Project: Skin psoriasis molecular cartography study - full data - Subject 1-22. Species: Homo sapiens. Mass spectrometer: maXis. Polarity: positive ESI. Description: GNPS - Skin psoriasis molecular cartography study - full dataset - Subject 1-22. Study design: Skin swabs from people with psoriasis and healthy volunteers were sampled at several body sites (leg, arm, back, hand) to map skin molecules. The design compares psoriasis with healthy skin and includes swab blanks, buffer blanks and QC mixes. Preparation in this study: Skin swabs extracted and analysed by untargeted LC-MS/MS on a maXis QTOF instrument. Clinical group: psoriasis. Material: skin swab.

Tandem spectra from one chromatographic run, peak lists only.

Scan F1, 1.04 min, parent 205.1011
Strong | 188.0715
Medium | 159.0902, 170.0670, 188.0437, 189.0806
Weak | 117.0549, 180.1046

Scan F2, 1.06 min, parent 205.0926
Strong | 188.0720
Medium | 159.0881, 178.0926, 189.0737

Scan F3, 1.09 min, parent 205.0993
Strong | 188.0719
Medium | 146.0632, 189.0741, 205.0954

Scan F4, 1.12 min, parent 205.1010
Strong | 188.0715
Medium | 146.0610, 189.0770, 205.1029
Weak | 171.0633

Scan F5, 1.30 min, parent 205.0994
Strong | 188.0690, 205.0961
Medium | 144.0802, 146.0553, 189.0732
Weak | 132.0765

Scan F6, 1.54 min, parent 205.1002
Strong | 188.0711
Medium | 146.0606, 186.9630, 189.0768
Weak | 132.0752, 147.0568, 159.0936

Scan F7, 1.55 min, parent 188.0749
Strong | 188.0722
Medium | 95.0477, 141.0910, 144.0796, 146.0595
Weak | 147.0784, 180.0182

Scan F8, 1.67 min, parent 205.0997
Strong | 188.0708
Medium | 159.0907, 189.0761, 205.0978
Weak | 146.0585

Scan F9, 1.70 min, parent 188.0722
Strong | 188.0698
Medium | 146.0604
Weak | 118.9451, 120.9764, 127.0717, 146.9685, 170.0550

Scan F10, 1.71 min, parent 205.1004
Strong | 188.0715
Medium | 189.0720, 205.0971
Weak | 118.0669, 146.0599

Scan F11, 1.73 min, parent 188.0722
Strong | 188.0702
Medium | 144.0791, 146.0587
Weak | 105.9376, 119.9468, 142.1199, 159.9694, 166.9855, 168.0231, 170.0625

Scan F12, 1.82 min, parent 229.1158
Strong | 183.1113, 229.1146
Medium | 84.0364, 118.0853, 146.9588, 185.0314, 204.9630

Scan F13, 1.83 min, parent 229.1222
Strong | 229.1192
Medium | 86.0927, 183.1152, 184.1112, 186.9619, 204.9620, 211.1066
Weak | 84.0423, 189.0134, 201.1243

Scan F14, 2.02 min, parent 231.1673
Strong | 132.1018, 205.0656
Medium | 196.1192

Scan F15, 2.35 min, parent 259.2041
Strong | 156.1385
Medium | 157.1473, 259.2051
Weak | 157.1306, 233.0645, 257.0657

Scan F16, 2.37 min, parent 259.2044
Strong | 156.1377, 259.2024
Medium | 157.1405
Weak | 132.0999

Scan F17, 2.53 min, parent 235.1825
Strong | 235.1794
Medium | 86.0952
Weak | 206.9771, 212.9864, 216.9728

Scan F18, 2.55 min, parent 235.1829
Strong | 235.1818
Medium | 86.0967
Weak | 165.9046, 181.1210, 183.9109, 196.0963, 204.1567, 212.9561, 228.0821, 230.0033

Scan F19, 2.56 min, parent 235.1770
Strong | 86.0945
Medium | 125.0314, 163.0244, 170.9571, 199.0937, 211.9609, 218.1451, 230.9799

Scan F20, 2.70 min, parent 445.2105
Strong | 247.1310, 265.1427
Medium | 159.0762, 212.1181, 266.1474
Weak | 187.1147, 193.0981, 229.1183, 235.1358, 379.0839

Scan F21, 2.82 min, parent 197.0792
Strong | 197.0803
Medium | 158.0007, 172.9540
Weak | 109.5891

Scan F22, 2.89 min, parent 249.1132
Strong | 249.1166
Medium | 159.0777, 187.0823, 231.0889
Weak | 141.0594, 156.0576, 214.0593, 216.0797, 221.1209, 245.1156

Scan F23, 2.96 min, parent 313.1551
Strong | 120.0812, 166.0805, 313.1585
Medium | 168.0282, 211.0817, 223.0845, 229.1525, 235.1635, 271.0946, 279.1432

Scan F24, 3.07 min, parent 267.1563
Strong | 249.1109, 267.1598
Weak | 148.0367, 159.0826, 161.0981, 169.0744, 189.1281, 190.0909, 218.0895, 242.0500

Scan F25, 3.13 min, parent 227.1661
Strong | 109.1004, 127.1102, 209.1518, 227.1649
Medium | 151.1148, 153.0903, 154.0577, 169.1274, 180.0139, 186.9601

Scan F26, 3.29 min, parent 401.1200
Strong | 401.1220
Medium | 137.0182, 167.1041, 201.0759, 247.0676, 247.9380, 255.1584, 257.1325, 271.9431
Weak | 399.2415

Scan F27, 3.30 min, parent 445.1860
Strong | 445.1872
Medium | 197.1297, 329.0971, 398.2405
Weak | 182.0428, 235.0971, 248.0638, 283.1040, 401.0541, 427.1555

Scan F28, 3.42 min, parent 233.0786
Strong | 233.0788
Weak | 213.9861

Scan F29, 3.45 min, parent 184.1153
Strong | 156.1360, 184.1159
Medium | 81.0702, 97.0486, 104.0296, 113.9664, 157.1425, 159.9695, 161.1008, 163.1147

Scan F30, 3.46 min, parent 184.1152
Strong | 161.1015, 184.1174
Medium | 156.1338, 174.9660, 179.1133
Weak | 98.9902, 125.0950, 162.1048, 165.0887, 181.1292

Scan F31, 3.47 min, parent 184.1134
Strong | 161.1006, 184.1158
Medium | 125.0313, 137.1373, 139.9868, 143.0926, 156.1361, 162.0964, 179.1134
Weak | 180.1084

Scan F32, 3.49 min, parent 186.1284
Strong | 163.1144, 181.1261, 186.1303
Medium | 84.9609, 93.0382, 107.0505, 127.0959, 140.0036, 145.1027, 164.1205

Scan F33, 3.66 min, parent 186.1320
Strong | 163.1151, 181.1284, 186.1313
Medium | 80.0238, 127.0968, 145.1079, 157.1184, 159.0037, 164.1105, 181.9495

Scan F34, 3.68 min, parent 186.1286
Strong | 163.1162, 186.1307
Medium | 77.0035, 99.0577, 127.0966, 145.1078, 164.1222, 181.1286, 181.9496, 182.1253

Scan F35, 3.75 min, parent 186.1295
Strong | 163.1178, 181.1236, 186.1291
Medium | 93.0360, 127.0936, 146.1061, 163.9663, 164.1182
Weak | 145.1078, 163.0747

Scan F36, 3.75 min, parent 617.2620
Strong | 617.2572
Weak | 115.0725, 176.0598, 183.1045, 245.9360, 284.1873, 291.0148, 373.1858, 393.9584, 457.9825

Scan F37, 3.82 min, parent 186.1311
Strong | 163.1154, 186.1302
Medium | 75.0243, 167.1054, 181.1249
Weak | 99.0614, 116.0508, 140.9965, 145.1049, 182.1307

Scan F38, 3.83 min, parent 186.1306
Strong | 163.1139, 186.1313
Medium | 121.0695, 164.1223, 181.1244
Weak | 96.9966, 99.0438, 99.0646, 127.0940, 145.1027

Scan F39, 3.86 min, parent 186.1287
Strong | 163.1142, 186.1304
Medium | 181.1264
Weak | 96.0768, 121.0664, 164.1238

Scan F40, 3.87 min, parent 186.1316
Strong | 163.1155, 186.1314
Medium | 75.0263, 81.0008, 164.1131, 181.1235, 182.1252
Weak | 145.1053, 146.1028, 165.1139

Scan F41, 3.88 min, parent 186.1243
Strong | 145.1061, 163.1152
Medium | 85.0982, 127.0957, 181.1248, 182.1290
Weak | 99.0634, 143.0900, 146.1228, 164.1237

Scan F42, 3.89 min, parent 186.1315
Strong | 163.1149, 186.1280
Medium | 127.0891, 145.1038, 164.1168, 181.1260
Weak | 93.0752, 116.0555, 161.9400, 181.9738

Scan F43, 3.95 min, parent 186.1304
Strong | 163.1162, 186.1323
Medium | 181.1253
Weak | 83.0980, 108.0486, 121.0647, 146.1091, 163.9449, 164.1162

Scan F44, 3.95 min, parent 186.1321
Strong | 163.1157, 186.1308
Medium | 127.0898, 144.9924, 145.1025, 149.0629, 181.1274
Weak | 126.9607, 151.0709, 164.1202

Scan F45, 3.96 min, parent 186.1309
Strong | 163.1136, 181.1245, 186.1316
Medium | 79.0228, 99.0586, 146.1053, 164.1148, 169.1213, 170.0885
Weak | 121.0665

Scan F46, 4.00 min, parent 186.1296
Strong | 163.1149, 181.1254, 186.1304
Medium | 107.0527, 145.1023
Weak | 127.0936, 143.0907, 146.1045, 147.1087, 182.1338

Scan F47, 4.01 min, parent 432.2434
Strong | 432.2419
Medium | 189.1196, 240.1004, 241.1085, 258.1134, 286.1067, 293.2062, 304.1279, 414.2400, 415.1858

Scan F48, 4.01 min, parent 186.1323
Strong | 163.1147, 186.1320
Medium | 86.0998, 121.0664, 127.0912, 145.1040, 164.1161, 169.0838, 181.1259, 182.1294

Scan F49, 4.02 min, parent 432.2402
Strong | 432.2449
Medium | 107.0849, 157.0824, 240.1085, 258.1212, 293.2143, 304.1163, 414.2245
Weak | 275.2169, 279.1026

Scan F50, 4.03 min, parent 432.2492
Strong | 86.0070, 173.1227, 207.0580, 247.2161, 293.2056, 304.1188, 311.2254, 369.2183, 414.2346
Medium | 137.0585

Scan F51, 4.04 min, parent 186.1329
Strong | 163.1149, 186.1318
Medium | 127.0925, 145.1048, 181.1287, 182.1250
Weak | 95.0213, 101.0813, 141.0540, 164.1073

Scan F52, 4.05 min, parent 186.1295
Strong | 163.1150, 186.1324
Medium | 127.0951, 145.1097, 164.1177, 181.1223
Weak | 133.0674, 143.0863, 146.1071, 177.1328

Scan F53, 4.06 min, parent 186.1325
Strong | 163.1145, 186.1304
Medium | 95.0150, 127.0911, 164.1124, 181.1259, 182.1254, 183.1305
Weak | 108.0515, 145.1046

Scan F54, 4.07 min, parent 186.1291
Strong | 163.1152, 186.1308
Medium | 127.0945, 145.0993, 164.1205, 181.1241
Weak | 159.0274, 165.1278, 182.1259

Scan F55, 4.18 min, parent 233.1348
Strong | 233.1317
Medium | 86.0945, 164.0815, 164.1091, 189.0686, 204.0910, 218.1067
Weak | 156.0913

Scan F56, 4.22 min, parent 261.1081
Strong | 119.0824, 189.1175, 222.1529

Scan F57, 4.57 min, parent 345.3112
Strong | 240.2326, 345.3137
Medium | 241.2442, 273.0588, 292.1158, 311.2350
Weak | 165.0986, 226.1095, 291.1997, 320.8922

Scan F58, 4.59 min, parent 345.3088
Strong | 240.2292, 345.3125
Medium | 177.0568, 204.1481, 211.1434, 242.2384, 247.1633, 308.9626, 338.8737, 343.1570

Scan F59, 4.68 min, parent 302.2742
Strong | 266.2455
Medium | 183.1748, 236.2414, 246.2251, 264.2305, 267.2504, 284.2538, 285.2746
Weak | 209.1340, 286.2492

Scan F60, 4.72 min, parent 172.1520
Strong | 128.1072
Medium | 100.0713, 111.0787, 139.1159, 142.1266, 150.0136, 154.1197, 157.1449, 168.1354

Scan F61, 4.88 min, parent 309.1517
Strong | 309.1503
Medium | 161.1315, 221.0995, 229.0860, 235.0835, 249.0876, 267.1107
Weak | 105.0679, 237.0943, 291.0895

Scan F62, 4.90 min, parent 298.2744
Strong | 250.2517, 280.2656, 298.2772
Medium | 183.1000, 260.2452, 278.2519, 280.2298, 281.2596
Weak | 197.1918, 240.2439

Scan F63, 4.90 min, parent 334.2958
Strong | 334.3002
Medium | 96.0482, 99.0854, 120.0703, 202.1452, 215.0920, 251.2410, 297.2401, 301.0588, 316.2844

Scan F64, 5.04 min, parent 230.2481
Strong | 230.2467
Medium | 212.2385

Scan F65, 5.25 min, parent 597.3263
Strong | 597.3253
Medium | 237.1685, 259.1539, 327.1213, 409.2159, 429.1884
Weak | 174.0811, 189.1185, 401.2299, 590.0059

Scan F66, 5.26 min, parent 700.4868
Strong | 268.2640, 286.2773
Medium | 269.2643, 287.2764, 437.2029, 525.3237, 697.4154, 700.4893
Weak | 236.0916, 683.3675

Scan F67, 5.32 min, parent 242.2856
Strong | 242.2851
Medium | 99.0462

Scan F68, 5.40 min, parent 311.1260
Strong | 311.1250
Medium | 95.0469, 209.0408, 268.2668

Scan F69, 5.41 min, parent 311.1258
Strong | 311.1266
Medium | 142.9375, 159.0797, 213.1263, 248.9092, 268.2641, 277.1357, 277.2138, 309.3027
Weak | 294.2068

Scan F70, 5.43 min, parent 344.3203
Strong | 308.2961
Medium | 278.2791, 309.2969, 326.3123, 327.3118, 341.1338
Weak | 196.2110, 242.2467, 290.2819, 291.2688

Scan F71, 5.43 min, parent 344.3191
Strong | 308.2948
Medium | 278.2847, 306.2825, 309.2916, 326.3049, 327.3009
Weak | 240.2317, 276.2773, 290.2809, 341.1356

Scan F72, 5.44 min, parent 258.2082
Strong | 76.0394, 183.1713, 212.2056, 240.1928
Medium | 77.0414, 109.1036, 223.1340, 235.0948

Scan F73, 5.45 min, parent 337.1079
Strong | 337.1037
Medium | 288.1879, 314.1552, 315.1600

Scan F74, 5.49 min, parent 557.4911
Strong | 282.2800, 300.2898
Medium | 252.2668, 264.2708, 283.2834
Weak | 301.2932, 302.1701

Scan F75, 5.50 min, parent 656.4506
Strong | 282.2796, 300.2912
Medium | 252.2693, 283.2835, 301.2914

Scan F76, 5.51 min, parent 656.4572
Strong | 282.2812, 300.2920
Medium | 283.2802, 301.2943
Weak | 252.2728, 284.2870

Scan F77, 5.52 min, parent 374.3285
Strong | 237.1142, 255.2294, 374.3324
Medium | 119.0484, 120.0518, 227.1310, 256.2332, 262.0504, 270.0970
Weak | 272.1064

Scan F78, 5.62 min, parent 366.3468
Strong | 281.2961, 366.3510
Medium | 86.0575
Weak | 192.8564, 251.0928, 252.0076, 280.9231, 309.1501, 317.1797, 329.2126

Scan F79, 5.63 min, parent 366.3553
Strong | 281.2975
Medium | 89.0630, 181.1623, 245.2300, 263.2416, 282.2922, 320.0273, 326.0150, 327.2057, 364.1365

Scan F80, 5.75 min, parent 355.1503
Strong | 77.0051, 99.0625, 142.9370, 147.0824, 253.0557, 313.1891, 331.1949, 331.3016, 332.3044, 353.2609

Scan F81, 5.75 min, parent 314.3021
Strong | 296.2939
Medium | 266.2797, 267.2896, 278.2909, 297.2976
Weak | 101.0806, 195.0986, 238.1988, 243.2061, 279.2689

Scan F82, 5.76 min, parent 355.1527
Strong | 331.3053, 355.1544
Medium | 101.0722, 133.0824, 263.0683, 310.0272, 311.1307, 315.1519, 332.3034, 332.3318

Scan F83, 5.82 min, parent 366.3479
Strong | 282.2788, 366.3511
Weak | 105.0714, 135.1137, 302.9941, 304.2388, 307.1605, 320.3013

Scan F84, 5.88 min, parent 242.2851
Strong | 242.2865
Medium | 223.2038
Weak | 131.0859, 228.0962

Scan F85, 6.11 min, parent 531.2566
Strong | 531.2599
Weak | 125.0603, 178.0835, 189.1057, 229.0942, 265.1071, 341.2891, 354.9051, 411.3392, 528.5522

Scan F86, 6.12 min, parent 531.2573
Strong | 531.2581
Medium | 411.3120
Weak | 191.1315, 223.1400, 244.1304, 245.1318, 286.0151, 325.2282, 330.1420, 403.0352

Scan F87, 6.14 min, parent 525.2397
Strong | 331.2139, 445.2873, 525.2396
Medium | 189.0411, 225.1503, 259.1600, 327.1533, 330.1133, 429.3092, 523.3409

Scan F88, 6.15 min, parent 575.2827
Strong | 575.2825
Medium | 455.3448
Weak | 133.0891, 193.0498, 221.0772, 239.0950, 255.0880, 385.0925, 456.3407, 495.3430

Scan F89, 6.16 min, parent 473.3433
Strong | 135.1031, 187.1510, 234.0512, 241.1687, 255.1555, 306.9344, 313.2141, 410.1820, 457.2759, 470.3873

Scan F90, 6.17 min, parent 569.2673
Strong | 489.3140, 569.2693
Medium | 190.0467, 233.0708, 380.1982, 412.2056, 429.3003, 445.2831, 490.2990, 567.3053

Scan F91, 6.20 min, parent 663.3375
Strong | 663.3332
Medium | 221.0689, 543.3815
Weak | 145.1001, 161.1294, 262.1874, 367.2866, 407.2834, 544.3802, 562.3891

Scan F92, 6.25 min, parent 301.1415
Strong | 301.1370
Medium | 180.9877
Weak | 206.1875

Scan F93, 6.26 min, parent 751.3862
Strong | 751.3902
Medium | 631.4403
Weak | 265.1021, 283.1187, 632.4562, 650.4457, 651.4665, 652.4521, 671.4962, 672.5028

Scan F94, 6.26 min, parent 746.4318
Strong | 649.4488
Medium | 650.4500, 651.4561
Weak | 484.3649

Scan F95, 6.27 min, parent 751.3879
Strong | 751.3904
Medium | 631.4332
Weak | 189.1299, 213.2228, 309.1300, 419.2715, 632.4481, 651.4526, 652.4634, 671.4979

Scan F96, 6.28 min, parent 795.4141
Strong | 795.4082
Medium | 694.4789
Weak | 131.0758, 179.1445, 225.9851, 285.1058, 292.9792, 676.5336, 695.4921, 715.5257

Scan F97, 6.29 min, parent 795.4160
Strong | 795.4130
Medium | 177.1127, 676.4769, 695.4760, 715.5312
Weak | 203.1056, 385.1815, 675.4647, 681.4253, 793.4222

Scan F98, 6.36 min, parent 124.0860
Strong | 124.0876
Medium | 107.0638

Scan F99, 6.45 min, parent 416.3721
Strong | 311.2883, 416.3772
Medium | 109.1083, 125.0998, 271.1585, 272.1671, 312.3085, 358.1435, 398.3032, 414.2764

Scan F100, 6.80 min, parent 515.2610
Strong | 515.2567
Medium | 191.0692, 191.1745, 217.1884, 310.1469, 333.2186, 400.3442, 417.2730, 454.2772, 473.1478
